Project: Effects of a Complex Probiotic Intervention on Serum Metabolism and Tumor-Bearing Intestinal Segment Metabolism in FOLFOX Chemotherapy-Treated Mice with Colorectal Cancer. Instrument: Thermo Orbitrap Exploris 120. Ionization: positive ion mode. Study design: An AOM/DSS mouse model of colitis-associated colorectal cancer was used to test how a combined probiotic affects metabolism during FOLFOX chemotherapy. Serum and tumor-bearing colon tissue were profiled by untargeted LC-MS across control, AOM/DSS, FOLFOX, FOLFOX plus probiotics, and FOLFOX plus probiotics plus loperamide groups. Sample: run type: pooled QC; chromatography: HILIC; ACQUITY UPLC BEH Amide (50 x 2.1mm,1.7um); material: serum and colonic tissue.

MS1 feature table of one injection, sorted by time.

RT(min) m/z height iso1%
2.28 140.118 7.7e5 -
2.28 107.967 5.3e5 -
2.28 415.303 3.2e5 -
2.28 187.047 3.0e5 -
2.28 87.092 2.8e5 -
2.28 396.176 2.7e5 -
2.30 154.061 2.5e5 -
2.31 84.081 2.0e6 -
2.31 251.106 1.7e6 9
2.31 204.086 1.3e6 8
2.31 318.227 1.1e6 -
2.31 126.066 9.3e5 -
2.31 222.097 7.2e5 -
2.31 362.185 5.2e5 -
2.31 170.129 3.9e5 -
2.31 118.122 3.6e5 -
2.31 186.076 3.6e5 -
2.31 103.061 3.0e5 -
2.32 260.053 2.2e6 9
2.32 70.065 8.6e5 -
2.32 328.223 7.9e5 17
2.32 112.087 6.5e5 -
2.32 336.203 5.1e5 -
2.33 182.027 1.1e6 -
2.33 574.314 5.6e5 31
2.33 139.098 4.7e5 -
2.33 280.102 2.4e5 -
2.34 570.282 3.7e6 32
2.34 332.243 1.6e6 18
2.34 176.082 8.9e5 -
2.34 334.179 6.3e5 -
2.34 592.265 5.3e5 -
2.34 572.298 4.9e5 31
2.34 608.238 3.6e5 -
2.34 176.029 3.4e5 -
2.34 211.039 3.2e5 -
2.35 253.118 2.6e6 13
2.35 229.154 2.6e6 14
2.35 546.282 2.3e6 29
2.35 159.055 8.8e5 -
2.35 568.265 3.7e5 -
2.35 304.087 3.5e5 -
2.35 320.065 3.1e5 -
2.36 268.152 1.0e6 -
2.36 187.096 6.8e5 -
2.36 284.126 5.2e5 -
2.36 85.028 4.6e5 -
2.36 662.330 4.3e5 -
2.36 203.085 4.1e5 -
2.36 562.255 3.2e5 -
2.36 85.030 3.2e5 -
2.36 373.281 3.0e5 -
2.36 364.129 2.7e5 -
2.36 311.119 2.6e5 -
2.36 185.092 2.5e5 -
2.37 217.166 2.5e6 9
2.37 238.093 2.3e6 9
2.37 621.303 1.7e6 29
2.37 638.330 1.7e6 36
2.37 326.146 1.4e6 -
2.37 184.073 1.3e6 -
2.37 694.465 1.1e6 35
2.37 260.075 1.0e6 -
2.37 361.273 1.0e6 -
2.37 298.097 1.0e6 -
2.37 643.285 9.6e5 32
2.37 276.049 8.2e5 -
2.37 224.113 8.1e5 -
2.37 580.361 8.0e5 26
2.37 401.287 7.7e5 -
2.37 308.196 7.0e5 -
2.37 603.293 6.5e5 -
2.37 659.259 5.9e5 -
2.37 482.288 5.3e5 -
2.37 623.318 4.0e5 -
2.37 645.302 3.2e5 -
2.37 374.253 2.9e5 -
2.37 364.186 2.6e5 -
2.37 204.123 2.5e5 -
2.37 356.183 2.5e5 -
2.39 318.227 3.1e6 18
2.39 522.282 1.1e6 32
2.39 146.117 7.2e5 -
2.39 330.227 5.3e5 -
2.39 262.119 4.4e5 -
2.39 692.450 4.0e5 -
2.39 292.129 3.8e5 -
2.39 387.297 3.4e5 -
2.39 206.102 3.3e5 -
2.39 263.175 2.9e5 -
2.39 554.345 2.8e5 -
2.40 495.296 2.3e6 35
2.40 552.329 6.6e5 -
2.40 160.097 6.0e5 -
2.40 175.086 5.6e5 -
2.40 227.139 5.6e5 -
2.40 261.144 4.5e5 -
2.40 227.070 2.9e5 -
2.41 666.434 1.9e6 39
2.41 266.139 1.1e6 -
2.41 161.071 9.1e5 -
2.41 130.122 5.6e5 -
2.41 259.069 5.2e5 -
2.41 151.086 5.1e5 -
2.41 302.150 5.0e5 -
2.41 192.113 4.5e5 -
2.41 172.063 4.1e5 -
2.41 346.211 3.1e5 -
2.41 191.094 3.1e5 -
2.42 548.296 3.5e6 25
2.42 130.097 2.4e6 -
2.42 564.270 1.8e6 30
2.42 128.082 9.6e5 -
2.42 412.209 6.4e5 -
2.42 586.252 5.7e5 -
2.42 112.087 4.6e5 -
2.42 508.303 3.4e5 -
2.42 353.122 3.0e5 -
2.42 170.129 2.9e5 -
2.42 315.166 2.6e5 -
2.43 88.087 1.5e6 -
2.43 256.140 1.5e6 10
2.43 302.218 1.3e6 13
2.43 223.094 7.9e5 -
2.43 274.165 6.3e5 -
2.43 316.212 2.8e5 -
2.43 520.244 2.6e5 -
2.44 188.175 7.2e5 -
2.44 168.025 4.5e5 -
2.44 100.076 4.5e5 -
2.44 220.100 4.3e5 -
2.44 130.050 4.1e5 -
2.44 512.299 3.3e5 -
2.44 224.089 2.9e5 -
2.45 118.122 6.2e5 -
2.45 217.097 5.8e5 -
2.45 300.180 4.1e5 -
2.45 104.992 3.7e5 -
2.45 225.084 3.2e5 -
2.45 129.138 2.7e5 -
2.45 161.103 2.7e5 -
2.46 601.335 3.1e6 31
2.46 170.081 2.7e6 9
2.46 623.317 1.7e6 -
2.46 72.081 1.3e6 -
2.46 205.104 1.0e6 -
2.46 219.080 1.0e6 -
2.46 639.290 9.7e5 -
2.46 498.283 9.5e5 -
2.46 563.336 8.5e5 -
2.46 432.395 7.0e5 -
2.46 90.055 4.6e5 -
2.46 652.418 3.1e5 -
2.46 133.072 2.9e5 -
2.47 766.413 2.0e6 -
2.47 205.061 1.7e6 -
2.47 90.091 1.3e6 -
2.47 175.001 8.2e5 -
2.47 256.097 7.3e5 -
2.47 442.270 7.3e5 -
2.47 359.265 7.0e5 -
2.47 103.123 5.8e5 -
2.47 111.016 5.6e5 -
2.47 226.024 5.0e5 -
2.47 159.028 4.4e5 -
2.47 398.230 4.3e5 -
2.47 270.058 4.2e5 -
2.47 185.128 4.2e5 -
2.47 314.181 3.3e5 -
2.47 434.410 3.3e5 -
2.47 301.150 2.6e5 -
2.47 173.165 2.5e5 -
2.47 316.259 2.5e5 -
2.49 244.154 3.4e6 12
2.49 103.054 1.8e6 -
2.49 369.112 1.8e6 20
2.49 410.410 1.6e6 33
2.49 146.165 1.3e6 -
2.49 149.060 1.3e6 -
2.49 248.077 1.2e6 18
2.49 518.213 1.1e6 -
2.49 283.129 1.1e6 -
2.49 210.050 9.3e5 -
2.49 85.076 8.8e5 -
2.49 264.054 7.1e5 -
2.49 624.387 7.0e5 38
2.49 131.049 6.9e5 -
2.49 371.124 6.2e5 -
2.49 373.281 6.1e5 -
2.49 134.032 6.0e5 -
2.49 302.064 6.0e5 -
2.49 150.006 5.5e5 -
2.49 332.181 5.0e5 -
2.49 190.086 4.8e5 -
2.49 394.161 4.6e5 -
2.49 167.082 4.5e5 -
2.49 413.156 4.4e5 -
2.49 391.093 4.1e5 -
2.49 289.103 4.0e5 -
2.49 345.213 3.8e5 -
2.49 156.149 3.5e5 -
2.49 286.089 3.5e5 -
2.49 282.027 3.3e5 -
2.49 118.065 3.2e5 -
2.49 286.035 3.2e5 -
2.49 256.129 3.1e5 -
2.49 384.141 3.1e5 -
2.49 399.260 3.0e5 -
2.50 585.339 2.3e6 -
2.50 567.190 1.9e6 -
2.50 589.172 1.5e6 -
2.50 605.146 9.6e5 -
2.50 128.095 5.0e5 -
2.50 225.123 4.8e5 -
2.50 258.054 4.0e5 -
2.50 159.113 3.5e5 -
2.50 328.062 3.4e5 -
2.50 114.091 3.4e5 -
2.50 326.207 2.8e5 -
2.51 158.117 2.9e6 -
2.51 274.212 1.8e6 16
2.51 555.292 1.3e6 -
2.51 215.139 1.0e6 -
2.51 410.189 8.6e5 -
2.51 573.303 7.8e5 -
2.51 192.102 7.1e5 -
2.51 595.286 6.9e5 -
2.51 144.113 6.8e5 -
2.51 636.387 5.8e5 -
2.51 153.054 5.6e5 -
2.51 220.108 4.8e5 -
2.51 191.081 4.3e5 -
2.51 153.041 4.2e5 -
2.51 607.321 4.2e5 -
2.51 358.208 3.6e5 -
2.51 694.430 3.4e5 -
2.52 596.355 1.2e6 -
2.52 408.395 1.0e6 -
2.52 314.207 9.7e5 -
2.52 335.128 8.8e5 -
2.52 359.229 5.8e5 -
2.52 112.061 5.0e5 -
2.52 320.175 4.5e5 -
2.52 358.036 4.2e5 -
2.52 379.171 4.2e5 -
2.52 228.026 4.0e5 -
2.52 383.085 3.1e5 -
2.52 266.088 2.7e5 -
2.52 147.113 2.6e5 -
2.52 782.569 2.4e5 -
2.53 136.124 3.4e6 -
2.53 175.119 2.9e6 7
2.53 559.324 2.6e6 27
2.53 332.101 1.8e6 -
2.53 173.081 1.7e6 -
2.53 316.127 1.6e6 -
2.53 255.119 1.5e6 -
2.53 342.169 1.5e6 -
2.53 198.974 1.5e6 -
2.53 85.028 1.3e6 -
2.53 170.060 1.1e6 -
2.53 159.092 1.0e6 -
2.53 133.099 1.0e6 -
2.53 345.187 1.0e6 -
2.53 85.030 9.9e5 -
2.53 214.948 9.2e5 -
2.53 384.395 9.2e5 -
2.53 581.306 8.7e5 -
2.53 214.092 8.1e5 -
2.53 173.128 6.2e5 -
2.53 270.110 6.2e5 -
2.53 271.097 5.9e5 -
2.53 326.193 5.6e5 -
2.53 199.999 5.4e5 -
2.53 416.261 5.4e5 -
2.53 450.244 5.3e5 -
2.53 252.102 5.1e5 -
2.53 248.043 5.1e5 -
2.53 71.049 4.8e5 -
2.53 90.118 4.8e5 -
2.53 176.065 4.7e5 -
2.53 144.081 4.7e5 -
2.53 337.140 4.6e5 -
2.53 236.124 4.5e5 -
2.53 275.010 4.5e5 -
2.53 352.977 4.3e5 -
2.53 230.070 4.2e5 -
2.53 313.036 3.8e5 -
2.53 360.177 3.5e5 -
2.53 376.154 3.1e5 -
2.53 230.922 2.8e5 -
2.53 249.061 2.8e5 -
2.53 419.280 2.8e5 -
2.53 258.137 2.8e5 -
2.53 71.050 2.7e5 -
2.53 319.152 2.7e5 -
2.53 429.270 2.6e5 -
2.53 810.599 2.5e5 -
2.54 223.108 3.2e6 11
2.54 118.086 2.4e6 -
2.54 264.126 1.6e6 -
2.54 290.196 1.4e6 -
2.54 254.136 1.4e6 -
2.54 146.060 1.4e6 -
2.54 192.065 1.4e6 -
2.54 320.127 1.1e6 -
2.54 237.160 8.7e5 -
2.54 446.203 8.6e5 -
2.54 349.101 7.1e5 -
2.54 304.044 5.7e5 -
2.54 182.081 5.1e5 -
2.54 444.317 5.0e5 -
2.54 365.078 4.0e5 -
2.54 174.055 3.9e5 -
2.54 308.127 3.6e5 -
2.54 375.224 3.4e5 -
2.54 374.138 3.3e5 -
2.54 342.110 3.2e5 -
2.54 231.091 3.1e5 -
2.54 402.233 3.1e5 -
2.54 420.090 3.0e5 -
2.54 398.203 3.0e5 -
2.54 373.256 2.8e5 -
2.54 350.171 2.6e5 -
2.54 760.584 2.5e5 51
2.55 99.092 3.4e6 -
2.55 242.100 3.4e6 6
2.55 207.079 1.2e6 -
2.55 202.107 1.2e6 -
2.55 221.095 1.2e6 -
2.55 142.134 1.2e6 -
2.55 74.071 1.0e6 -
2.55 430.265 1.0e6 -
2.55 322.107 8.4e5 -
2.55 403.143 6.0e5 -
2.55 256.118 4.7e5 -
2.55 125.107 4.2e5 -
2.55 203.150 3.9e5 -
2.55 300.191 3.3e5 -
2.56 127.123 5.5e5 -
2.56 373.182 4.0e5 -
2.57 349.233 2.5e6 -
2.57 144.102 2.2e6 -
2.57 247.176 1.6e6 -
2.57 191.150 1.4e6 -
2.57 302.111 8.9e5 -
2.57 318.085 6.6e5 -
2.57 261.191 6.5e5 -
2.57 216.170 3.5e5 -
2.59 216.054 1.8e6 -
2.59 200.077 1.8e6 -
2.59 119.083 1.7e6 -
2.59 130.086 7.5e5 -
2.59 165.098 4.1e5 -
2.59 149.124 4.0e5 -
2.60 241.103 3.3e5 -
2.61 222.183 9.1e5 -
2.61 247.201 8.8e5 -
2.61 365.207 8.6e5 -
2.61 423.287 4.0e5 -
2.64 394.114 1.0e6 -
2.64 378.137 3.8e5 -
2.64 162.076 3.2e5 -
2.65 104.101 2.8e6 -
2.65 243.183 1.3e6 -
2.65 236.074 6.2e5 -
2.65 205.044 5.4e5 -
2.65 397.271 4.5e5 -
2.65 221.018 4.2e5 -
2.65 490.187 3.9e5 -
2.65 307.122 3.3e5 -
2.66 665.304 4.0e5 -
2.66 223.084 3.1e5 -
2.67 328.152 6.0e5 -
2.67 237.090 4.3e5 -
2.67 329.128 2.4e5 -
2.67 252.048 2.4e5 -
2.69 104.135 8.7e5 -
2.69 168.025 5.1e5 -
2.69 294.145 4.5e5 -
2.69 158.067 3.7e5 -
2.70 247.111 1.2e6 -
2.70 148.114 1.1e6 -
2.70 179.005 1.0e6 -
2.70 260.197 9.7e5 -
2.70 663.290 3.5e5 -
2.70 399.272 3.1e5 -
2.70 147.117 3.0e5 -
2.71 253.118 6.2e5 -
2.71 265.077 3.6e5 -
2.72 104.053 2.4e6 -
2.72 279.134 6.4e5 -
2.72 117.048 4.9e5 -
2.72 191.081 4.0e5 -
2.72 235.023 3.7e5 -
2.72 180.049 3.0e5 -
2.72 196.023 2.7e5 -
2.73 232.049 2.9e6 14
2.73 141.113 1.7e6 -
2.73 230.139 1.6e6 -
